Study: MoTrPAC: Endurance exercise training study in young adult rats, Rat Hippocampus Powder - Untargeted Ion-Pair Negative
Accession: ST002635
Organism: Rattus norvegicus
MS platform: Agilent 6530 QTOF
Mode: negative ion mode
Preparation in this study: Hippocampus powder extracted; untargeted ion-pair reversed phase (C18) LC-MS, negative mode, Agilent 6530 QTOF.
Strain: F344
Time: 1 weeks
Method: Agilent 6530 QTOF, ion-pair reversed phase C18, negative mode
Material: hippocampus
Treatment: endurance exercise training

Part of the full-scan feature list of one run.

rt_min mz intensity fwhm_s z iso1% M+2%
0.17 576.932 1.3e3 6 - - -
0.17 558.961 1.2e3 16 - - -
0.21 618.925 1.1e3 9 - - -
0.23 680.954 1.2e3 17 - - -
0.23 674.947 1.1e3 20 - - -
0.25 545.012 9.6e2 5 - - -
0.30 576.940 1.0e3 13 - - -
0.31 310.203 1.9e3 8 - - -
0.33 119.036 1.2e3 7 - - -
0.36 608.909 1.1e3 42 - - -
0.40 550.886 1.1e3 39 - - -
0.40 558.968 9.8e2 8 - - -
0.41 690.916 1.1e3 35 - - -
0.48 482.985 1.1e3 15 - - -
0.48 552.886 9.8e2 10 - - -
0.50 610.904 1.3e3 10 - - -
0.51 682.960 1.0e3 16 - - -
0.55 522.970 1.2e3 22 - - -
0.55 700.926 1.1e3 11 - - -
0.55 492.954 1.0e3 20 - - -
0.56 656.952 1.2e3 15 - - -
0.56 572.942 1.1e3 17 - - -
0.56 680.963 1.1e3 31 - - -
0.58 558.956 1.5e3 8 - - -
0.60 658.941 1.1e3 25 - - -
0.61 634.882 1.0e3 17 - - -
0.65 474.967 1.8e3 49 - - -
0.66 392.966 1.3e3 22 - - -
0.66 604.972 9.7e2 36 - - -
0.70 517.959 9.6e2 21 - - -
0.73 556.970 1.8e3 20 - - -
0.73 734.890 9.7e2 15 - - -
0.75 652.919 9.7e2 8 - - -
0.81 618.918 1.1e3 9 - - -
0.83 600.946 1.0e3 9 - - -
0.86 456.995 1.1e3 11 - - -
0.90 534.918 1.5e3 32 - - -
0.95 116.929 1.9e3 10 - - -
0.95 540.975 1.3e3 18 - - -
1.00 143.992 3.4e3 5 - - -
1.01 469.030 4.0e3 3 - - -
1.01 620.995 3.3e3 4 - - -
1.01 496.958 3.2e3 4 - - -
1.01 996.908 2.4e3 6 - - -
1.08 1050.941 4.6e3 9 - - -
1.08 397.006 3.5e3 7 - - -
1.08 480.015 3.3e3 9 - - -
1.08 1134.941 3.1e3 7 - - -
1.08 1198.969 3.0e3 7 - - -
1.08 788.937 2.5e3 7 - - -
1.08 1150.926 2.4e3 9 - - -
1.08 1136.950 2.1e3 6 - - -
1.08 979.950 2.1e3 6 - - -
1.10 381.031 4.6e3 5 - - -
1.10 481.013 4.1e3 6 - - -
1.10 690.953 2.7e3 7 - - -
1.11 1132.933 4.2e3 6 - - -
1.11 942.864 4.2e3 7 - - -
1.11 1122.425 3.9e3 7 - - -
1.11 1026.873 3.7e3 7 - - -
1.11 1148.933 3.7e3 5 - - -
1.11 299.022 3.1e3 5 - - -
1.11 1107.449 3.1e3 5 2 147 -
1.11 950.917 3.0e3 9 - - -
1.11 1038.852 2.6e3 4 - - -
1.11 520.984 2.5e3 5 - - -
1.11 1109.003 2.4e3 5 - - -
1.11 897.015 2.3e3 7 - - -
1.11 895.066 2.1e3 9 - - -
1.11 946.000 1.9e3 9 - - -
1.13 1180.406 4.7e3 5 2 105 -
1.13 1156.440 4.6e3 7 - - -
1.13 1131.419 4.6e3 6 2 111 -
1.13 1171.417 4.6e3 5 1 96 76
1.13 1031.927 4.3e3 5 - - -
1.13 1195.926 4.3e3 4 - - -
1.13 1073.432 4.2e3 7 1 77 -
1.13 1015.952 4.2e3 7 - - -
1.13 1039.917 4.2e3 4 - - -
1.13 1137.904 4.2e3 5 - - -
1.13 1115.437 4.0e3 5 2 108 -
1.13 1082.424 3.8e3 4 2 148 -
1.13 1048.900 3.8e3 7 1 76 -
1.13 1097.893 3.8e3 8 - - -
1.13 1090.409 3.7e3 6 - - -
1.13 536.957 3.6e3 6 - - -
1.13 1033.433 3.6e3 5 2 91 -
1.13 934.940 3.6e3 7 - - -
1.13 983.937 3.5e3 5 1 69 -
1.13 1197.440 3.4e3 5 2 108 -
1.13 982.937 3.4e3 7 - - -
1.13 1025.441 3.3e3 5 2 129 -
1.13 1147.441 3.3e3 8 2 164 -
1.13 1097.956 3.2e3 7 - - -
1.13 602.990 3.2e3 7 - - -
1.13 1057.455 3.2e3 4 - - -
1.13 1089.411 3.1e3 5 - - -
1.13 1066.446 3.1e3 5 2 149 -
1.13 158.999 3.0e3 7 - - -
1.13 1114.435 3.0e3 5 - - -
